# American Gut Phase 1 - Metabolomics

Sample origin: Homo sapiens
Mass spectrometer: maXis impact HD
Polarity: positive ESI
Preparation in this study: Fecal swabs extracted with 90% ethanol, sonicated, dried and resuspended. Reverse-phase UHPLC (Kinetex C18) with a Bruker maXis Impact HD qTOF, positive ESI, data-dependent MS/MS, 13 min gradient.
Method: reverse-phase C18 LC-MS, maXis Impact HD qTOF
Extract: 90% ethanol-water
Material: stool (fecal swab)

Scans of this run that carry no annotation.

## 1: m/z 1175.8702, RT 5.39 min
<pre>
(189.166, 13);
(195.136, 17);
(201.164, 13);
(215.180, 22);
(221.155, 17);
(229.194, 13);
(243.209, 12);
(247.169, 19);
(275.198, 11);
(321.259, 16);
(337.253, 69);
(338.256, 16);
(339.269, 47);
(340.271, 15);
(355.264, 261);
(356.266, 62);
(357.279, 1000);
(358.282, 237);
(359.284, 33);
(373.274, 227);
(374.277, 58);
(375.289, 146);
(376.292, 38);
(393.300, 12);
(765.571, 21);
(767.585, 13);
(781.562, 56);
(782.563, 30);
(783.578, 248);
(784.582, 120);
(785.592, 293);
(786.596, 139);
(787.600, 31)
</pre>

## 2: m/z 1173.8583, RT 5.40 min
<pre>
(161.133, 12);
(175.147, 15);
(189.163, 14);
(195.136, 21);
(213.164, 15);
(215.180, 19);
(221.154, 32);
(247.170, 29);
(249.186, 12);
(261.186, 14);
(263.201, 14);
(275.201, 13);
(321.255, 18);
(337.253, 139);
(338.255, 26);
(339.268, 42);
(355.263, 419);
(356.265, 109);
(357.278, 1000);
(358.283, 200);
(359.284, 17);
(373.273, 393);
(374.277, 88);
(375.288, 134);
(376.293, 24);
(765.567, 23);
(766.570, 23);
(767.586, 11);
(768.590, 11);
(781.565, 89);
(782.568, 66);
(783.578, 327);
(784.582, 121);
(785.594, 251);
(786.598, 117);
(787.591, 23)
</pre>

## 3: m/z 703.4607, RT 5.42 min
<pre>
(131.086, 27);
(133.095, 29);
(159.113, 57);
(169.100, 40);
(171.114, 39);
(173.130, 21);
(175.146, 58);
(181.123, 25);
(182.109, 24);
(187.149, 43);
(193.121, 41);
(197.135, 22);
(199.144, 29);
(201.162, 58);
(211.150, 41);
(213.165, 58);
(221.154, 41);
(227.181, 33);
(229.159, 50);
(243.173, 45);
(245.188, 46);
(247.165, 43);
(319.244, 66);
(321.261, 24);
(327.267, 23);
(337.252, 299);
(338.257, 51);
(339.264, 51);
(355.263, 887);
(356.265, 268);
(357.278, 515);
(358.282, 109);
(373.273, 1000);
(374.273, 299);
(375.286, 84);
(413.269, 22)
</pre>

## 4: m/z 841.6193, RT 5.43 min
<pre>
(159.114, 32);
(161.131, 33);
(213.161, 65);
(227.178, 48);
(241.195, 46);
(249.184, 33);
(253.197, 49);
(254.200, 35);
(255.210, 59);
(287.199, 35);
(289.216, 38);
(301.215, 37);
(311.256, 58);
(313.213, 42);
(337.251, 45);
(355.261, 93);
(356.264, 69);
(357.278, 52);
(373.270, 54);
(379.290, 34);
(395.295, 220);
(396.293, 63);
(397.310, 1000);
(398.313, 230);
(399.316, 37);
(413.303, 389);
(414.310, 46);
(415.319, 663);
(416.322, 228);
(417.318, 39);
(433.331, 85);
(449.322, 43);
(452.275, 117);
(453.279, 47);
(839.606, 36);
(841.620, 85)
</pre>

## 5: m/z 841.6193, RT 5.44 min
<pre>
(145.100, 44);
(147.121, 28);
(149.132, 52);
(187.149, 30);
(199.149, 62);
(213.164, 61);
(227.181, 48);
(237.183, 28);
(241.194, 47);
(255.210, 34);
(257.220, 28);
(289.214, 26);
(311.260, 27);
(355.258, 70);
(357.278, 75);
(373.271, 75);
(374.277, 38);
(379.296, 37);
(395.294, 219);
(396.302, 65);
(397.308, 1000);
(398.314, 294);
(399.313, 48);
(413.304, 326);
(414.310, 82);
(415.320, 693);
(416.325, 158);
(417.328, 53);
(431.318, 44);
(433.330, 34);
(452.276, 54);
(547.323, 34);
(823.613, 46);
(839.409, 37);
(839.607, 29);
(841.625, 49)
</pre>

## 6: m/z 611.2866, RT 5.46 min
<pre>
(141.019, 33);
(165.076, 22);
(183.090, 19);
(196.097, 17);
(199.152, 19);
(209.105, 63);
(210.118, 30);
(223.122, 22);
(225.102, 40);
(227.117, 21);
(237.101, 28);
(238.110, 63);
(241.134, 18);
(258.109, 20);
(269.126, 44);
(271.203, 34);
(279.111, 25);
(297.120, 312);
(298.122, 76);
(299.141, 54);
(300.148, 20);
(311.130, 20);
(325.154, 308);
(326.157, 53);
(327.174, 21);
(328.173, 19);
(330.156, 23);
(337.120, 18);
(404.180, 18);
(415.319, 70);
(451.213, 46);
(511.223, 18);
(523.239, 23);
(583.295, 23);
(609.305, 26);
(611.289, 1000)
</pre>

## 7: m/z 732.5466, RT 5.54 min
<pre>
(89.059, 85);
(99.079, 103);
(102.070, 72);
(117.089, 207);
(124.083, 66);
(131.072, 111);
(171.113, 58);
(175.132, 234);
(183.114, 100);
(187.148, 97);
(213.165, 77);
(215.180, 58);
(233.170, 86);
(249.159, 89);
(279.180, 94);
(291.214, 119);
(297.185, 213);
(305.195, 63);
(339.259, 63);
(355.261, 92);
(408.309, 136);
(409.262, 66);
(513.192, 64);
(580.350, 83);
(597.383, 63);
(657.231, 63);
(657.309, 114);
(658.304, 64);
(660.950, 60);
(715.508, 172);
(717.399, 61);
(729.331, 60);
(729.445, 111);
(729.518, 71);
(730.466, 64);
(732.553, 1000)
</pre>

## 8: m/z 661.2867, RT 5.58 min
<pre>
(115.039, 39);
(133.085, 36);
(159.118, 37);
(165.091, 32);
(190.086, 43);
(199.170, 104);
(210.112, 32);
(225.102, 33);
(239.118, 72);
(239.180, 40);
(240.121, 34);
(241.130, 54);
(254.138, 31);
(255.112, 72);
(256.109, 33);
(298.129, 46);
(299.104, 32);
(299.137, 45);
(300.148, 43);
(301.154, 31);
(313.154, 486);
(314.156, 151);
(315.131, 48);
(329.151, 55);
(341.150, 48);
(427.184, 52);
(455.178, 39);
(457.195, 59);
(485.363, 43);
(487.385, 44);
(523.291, 52);
(525.302, 39);
(583.312, 65);
(650.379, 32);
(659.438, 34);
(661.287, 1000)
</pre>

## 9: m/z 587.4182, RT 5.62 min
<pre>
(89.059, 47);
(119.087, 16);
(133.086, 45);
(145.100, 21);
(165.089, 13);
(177.114, 30);
(199.169, 1000);
(200.171, 108);
(201.167, 26);
(202.167, 20);
(273.186, 13);
(327.285, 12);
(464.237, 10);
(513.277, 14);
(524.255, 23);
(569.390, 113);
(570.393, 31);
(571.400, 12);
(584.277, 81);
(585.277, 47);
(585.341, 30);
(587.415, 104)
</pre>

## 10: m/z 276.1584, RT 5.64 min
<pre>
(119.084, 51);
(130.067, 54);
(130.932, 51);
(135.079, 34);
(149.136, 51);
(157.997, 42);
(160.076, 34);
(178.076, 54);
(186.087, 112);
(187.093, 50);
(202.125, 111);
(203.129, 27);
(207.142, 54);
(220.073, 30);
(220.105, 62);
(221.123, 101);
(221.148, 35);
(228.097, 45);
(228.982, 30);
(232.113, 40);
(253.021, 37);
(255.114, 40);
(260.127, 244);
(261.144, 104);
(271.829, 67);
(276.161, 1000)
</pre>

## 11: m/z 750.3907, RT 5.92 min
<pre>
(89.057, 184);
(118.073, 59);
(131.081, 65);
(133.080, 125);
(143.085, 71);
(145.099, 88);
(147.118, 90);
(155.088, 83);
(157.098, 97);
(165.092, 109);
(171.113, 138);
(173.134, 79);
(183.117, 111);
(211.146, 64);
(253.194, 1000);
(254.197, 208);
(308.092, 174);
(313.215, 209);
(339.295, 60);
(373.238, 142);
(433.267, 87);
(434.259, 59);
(493.275, 59);
(501.471, 58);
(631.444, 87);
(635.306, 110);
(649.378, 59);
(649.450, 323);
(650.450, 153);
(651.451, 83);
(673.342, 576);
(674.355, 172);
(695.333, 144);
(747.471, 73);
(748.542, 352);
(750.399, 271)
</pre>

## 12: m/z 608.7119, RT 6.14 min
<pre>
(85.099, 339);
(87.042, 214);
(89.057, 828);
(102.064, 97);
(121.063, 263);
(127.145, 135);
(131.067, 100);
(133.083, 1000);
(144.074, 142);
(146.093, 80);
(147.078, 142);
(155.097, 101);
(165.089, 217);
(166.089, 156);
(177.110, 576);
(188.098, 112);
(199.122, 94);
(209.115, 86);
(210.114, 83);
(221.135, 287);
(232.126, 116);
(243.150, 91);
(247.203, 306);
(248.206, 94);
(254.141, 92);
(265.160, 159);
(291.229, 209);
(311.196, 117);
(407.199, 156);
(451.227, 160);
(495.250, 166);
(600.059, 108);
(601.038, 142);
(601.367, 104);
(606.718, 319);
(607.053, 231)
</pre>
